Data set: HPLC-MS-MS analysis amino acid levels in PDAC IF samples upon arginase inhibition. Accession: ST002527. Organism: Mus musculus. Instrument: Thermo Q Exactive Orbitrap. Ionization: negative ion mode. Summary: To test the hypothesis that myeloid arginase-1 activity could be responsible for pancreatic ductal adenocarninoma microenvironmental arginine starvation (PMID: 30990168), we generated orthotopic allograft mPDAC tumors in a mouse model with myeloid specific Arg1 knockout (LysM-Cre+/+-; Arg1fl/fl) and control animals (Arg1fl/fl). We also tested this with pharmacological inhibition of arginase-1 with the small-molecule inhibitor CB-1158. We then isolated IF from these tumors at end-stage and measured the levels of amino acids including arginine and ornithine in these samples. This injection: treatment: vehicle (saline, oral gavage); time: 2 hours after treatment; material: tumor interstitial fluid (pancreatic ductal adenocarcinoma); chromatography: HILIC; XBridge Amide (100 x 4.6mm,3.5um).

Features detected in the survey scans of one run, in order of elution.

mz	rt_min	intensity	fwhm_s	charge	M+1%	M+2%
241.0721	4.11	5.6e4	7	-	-	-
255.1604	4.11	4.8e4	8	-	-	-
201.1135	4.11	3.9e4	13	-	-	-
137.0245	4.13	7.9e5	11	-	-	-
185.1185	4.13	6.2e5	8	1	11	-
253.1447	4.13	4.0e5	7	-	-	-
171.0123	4.13	3.3e5	8	-	-	-
357.1558	4.13	2.2e5	7	-	-	-
297.1346	4.13	2.2e5	7	-	-	-
149.0010	4.13	1.7e5	24	-	-	-
465.1669	4.13	1.6e5	7	-	-	-
143.1078	4.13	1.6e5	77	-	-	-
480.3101	4.13	1.6e5	7	-	-	-
333.2078	4.13	1.3e5	8	-	-	-
163.0765	4.13	9.3e4	7	-	-	-
389.1915	4.13	8.0e4	7	-	-	-
173.1184	4.13	7.5e4	11	-	-	-
157.0507	4.13	7.3e4	39	-	-	-
221.0818	4.13	7.2e4	7	-	-	-
252.1605	4.13	6.7e4	6	-	-	-
285.2076	4.13	5.6e4	6	-	-	-
369.2293	4.13	5.4e4	10	-	-	-
225.0169	4.13	3.8e4	13	-	-	-
333.1114	4.15	4.3e5	8	1	17	32
234.9760	4.15	1.4e5	48	-	-	-
141.0220	4.15	7.6e4	24	-	-	-
148.0440	4.15	4.0e4	49	-	-	-
72.9933	4.15	3.8e4	19	-	-	-
203.9973	4.15	2.9e4	13	-	-	-
119.0171	4.18	7.0e5	63	-	-	-
83.0254	4.18	2.8e5	27	-	-	-
138.0936	4.18	6.9e4	34	-	-	-
190.9488	4.18	5.9e4	9	-	-	-
145.0872	4.18	3.4e4	10	-	-	-
171.8745	4.18	3.1e4	22	-	-	-
166.9838	4.18	2.7e4	27	-	-	-
201.0257	4.20	6.7e5	21	1	11	11
179.0383	4.20	6.2e5	56	1	5	-
173.0043	4.20	4.4e5	10	-	-	-
192.9587	4.20	2.2e5	24	-	-	-
314.9803	4.20	2.0e5	23	-	-	-
172.9581	4.20	1.6e5	27	-	-	-
175.0014	4.20	1.3e5	11	-	-	-
130.9573	4.20	1.3e5	20	-	-	-
220.9960	4.20	9.7e4	21	-	-	-
141.0119	4.20	8.6e4	21	-	-	-
159.0664	4.20	7.4e4	63	-	-	-
202.9877	4.20	6.0e4	32	-	-	-
374.9923	4.20	5.4e4	14	-	-	-
196.9945	4.20	4.9e4	21	-	-	-
236.9713	4.20	4.6e4	37	-	-	-
253.0178	4.20	4.2e4	24	-	-	-
121.0139	4.20	3.9e4	10	-	-	-
121.0392	4.20	3.8e4	74	-	-	-
232.9248	4.20	3.8e4	16	-	-	-
412.9580	4.20	3.5e4	14	-	-	-
127.0514	4.20	2.9e4	71	-	-	-
180.0378	4.20	2.8e4	11	-	-	-
290.9357	4.20	2.4e4	16	-	-	-
208.9347	4.22	2.6e5	19	-	-	-
299.0065	4.22	1.7e5	22	-	-	-
127.0013	4.22	1.5e5	60	-	-	-
250.9818	4.22	9.0e4	11	-	-	-
174.9874	4.22	5.8e4	13	-	-	-
252.9787	4.22	4.9e4	11	-	-	-
171.0277	4.22	4.5e4	42	-	-	-
191.0199	4.22	3.7e4	16	-	-	-
241.0120	4.22	3.6e4	27	-	-	-
283.0286	4.22	3.2e4	14	-	-	-
82.9545	4.25	2.3e5	24	-	-	-
210.9317	4.25	1.1e5	20	-	-	-
142.9752	4.25	1.0e5	56	-	-	-
235.9738	4.25	9.6e4	46	-	-	-
194.9558	4.25	7.3e4	30	-	-	-
120.9013	4.25	4.2e4	32	-	-	-
396.9840	4.25	4.0e4	13	-	-	-
117.0557	4.25	3.4e4	50	-	-	-
252.0100	4.25	3.0e4	17	-	-	-
320.9974	4.25	3.0e4	16	-	-	-
156.9841	4.27	6.1e4	33	-	-	-
154.0577	4.27	4.6e4	52	-	-	-
110.0248	4.27	4.1e4	68	-	-	-
89.0475	4.27	3.8e4	55	-	-	-
141.0244	4.27	3.4e4	36	-	-	-
168.9143	4.27	3.4e4	16	-	-	-
141.0626	4.27	3.1e4	20	-	-	-
68.9958	4.27	2.9e4	26	-	-	-
223.0201	4.29	1.3e5	37	-	-	-
84.9516	4.29	7.1e4	26	-	-	-
116.0255	4.29	4.1e4	72	-	-	-
128.0530	4.29	2.8e4	33	-	-	-
140.9555	4.29	2.7e4	64	-	-	-
157.0445	4.29	2.5e4	17	-	-	-
148.9066	4.32	4.0e5	7	-	-	-
179.0118	4.32	6.9e4	23	-	-	-
189.9899	4.32	5.0e4	30	-	-	-
404.0162	4.32	5.0e4	26	-	-	-
139.0514	4.32	4.0e4	165	-	-	-
352.9455	4.32	3.3e4	14	-	-	-
237.9946	4.34	6.0e4	19	-	-	-
126.8665	4.34	3.3e4	30	-	-	-
336.9715	4.34	3.3e4	26	-	-	-
178.8806	4.37	4.0e5	13	-	-	-
180.8790	4.37	1.8e5	12	-	-	-
138.0562	4.37	5.0e4	61	-	-	-
126.9441	4.37	3.3e4	36	-	-	-
192.8837	4.37	2.9e4	13	-	-	-
360.1304	4.37	2.4e4	15	-	-	-
306.9240	4.39	2.4e5	23	-	-	-
219.9776	4.39	7.5e4	39	-	-	-
100.9336	4.39	6.4e4	30	-	-	-
102.0560	4.39	5.7e4	180	-	-	-
211.8828	4.39	4.2e4	30	-	-	-
291.7854	4.39	3.3e4	30	-	-	-
156.9379	4.39	2.5e4	20	-	-	-
143.0544	4.39	2.2e4	22	-	-	-
155.8743	4.42	8.7e5	16	-	-	-
157.8721	4.42	4.8e5	14	-	-	-
182.0461	4.42	4.7e5	48	-	-	-
247.8099	4.42	4.1e5	12	-	-	-
242.0073	4.42	3.1e5	36	1	9	-
215.8377	4.42	2.2e5	40	-	-	-
249.8081	4.42	1.7e5	10	-	-	-
159.8695	4.42	1.2e5	20	-	-	-
417.2993	4.42	5.3e4	52	-	-	-
420.2973	4.42	4.7e4	30	-	-	-
169.0177	4.42	4.3e4	42	-	-	-
249.0075	4.42	3.5e4	42	-	-	-
286.9119	4.42	3.3e4	22	-	-	-
142.0204	4.44	5.4e5	87	-	-	-
130.9443	4.44	1.5e5	46	-	-	-
141.0116	4.44	1.0e5	32	-	-	-
141.0124	4.44	9.8e4	14	-	-	-
235.9537	4.44	6.4e4	27	-	-	-
92.0477	4.44	5.9e4	71	-	-	-
156.9843	4.44	5.7e4	17	-	-	-
119.0254	4.44	3.5e4	67	-	-	-
167.9319	4.44	3.3e4	16	-	-	-
141.0788	4.44	3.1e4	22	-	-	-
195.9332	4.44	2.5e4	33	-	-	-
162.8393	4.44	2.4e4	17	-	-	-
62.0062	4.44	2.0e4	10	-	-	-
134.8654	4.46	6.3e5	54	-	-	-
141.0228	4.46	9.0e4	71	-	-	-
156.9978	4.46	8.9e4	23	-	-	-
91.0506	4.46	4.7e4	71	-	-	-
138.8602	4.46	3.8e4	57	-	-	-
165.8376	4.46	3.7e4	33	-	-	-
140.9718	4.46	3.4e4	67	-	-	-
238.9869	4.46	3.3e4	35	-	-	-
170.8334	4.46	3.3e4	29	-	-	-
160.8421	4.46	2.8e4	32	-	-	-
104.0353	4.46	2.6e4	29	-	-	-
153.0559	4.46	2.4e4	19	-	-	-
261.7698	4.51	5.1e4	28	-	-	-
115.9208	4.51	4.9e4	43	-	-	-
200.0234	4.51	2.9e4	30	-	-	-
140.9978	4.51	1.9e4	15	-	-	-
114.0561	4.54	6.7e5	158	1	7	-
126.9013	4.54	7.0e4	17	-	-	-
163.8405	4.54	5.0e4	28	-	-	-
181.0508	4.54	4.9e4	36	-	-	-
119.0395	4.54	2.7e4	35	-	-	-
160.0404	4.56	2.5e4	23	-	-	-
196.8429	4.58	2.8e4	25	-	-	-
149.0246	4.58	2.6e4	29	-	-	-
213.1861	4.58	1.8e4	12	-	-	-
316.7395	4.61	6.5e5	29	-	-	-
226.8013	4.61	6.2e5	29	-	-	-
318.7377	4.61	2.9e5	29	-	-	-
110.9758	4.61	2.8e5	56	-	-	-
136.8632	4.61	2.1e5	55	-	-	-
228.7987	4.61	1.3e5	29	-	-	-
188.9518	4.61	1.1e5	20	-	-	-
414.2137	4.61	7.4e4	14	-	-	-
351.7082	4.61	5.5e4	27	-	-	-
211.0589	4.61	4.8e4	33	-	-	-
183.0494	4.61	4.5e4	49	-	-	-
259.7722	4.61	4.4e4	29	-	-	-
106.0410	4.61	3.4e4	57	-	-	-
227.0329	4.61	3.3e4	36	-	-	-
209.0820	4.61	3.2e4	27	-	-	-
326.1109	4.61	3.0e4	65	-	-	-
404.3106	4.61	2.3e4	7	-	-	-
193.8545	4.61	2.3e4	25	-	-	-
202.0511	4.63	8.2e4	27	-	-	-
171.0776	4.63	3.6e4	48	-	-	-
135.0759	4.63	2.8e4	35	-	-	-
164.0355	4.63	2.7e4	32	-	-	-
241.1446	4.63	2.4e4	13	-	-	-
60.0198	4.66	4.2e4	13	-	-	-
178.0671	4.66	2.4e4	12	-	-	-
190.8841	4.66	2.4e4	25	-	-	-
123.0565	4.66	2.3e4	30	-	-	-
268.1919	4.68	2.8e4	20	-	-	-
189.8616	4.70	6.8e4	29	-	-	-
231.9923	4.70	6.2e4	20	-	-	-
145.0871	4.70	2.4e4	35	-	-	-
94.9906	4.70	2.3e4	14	-	-	-
257.1760	4.70	2.3e4	23	-	-	-
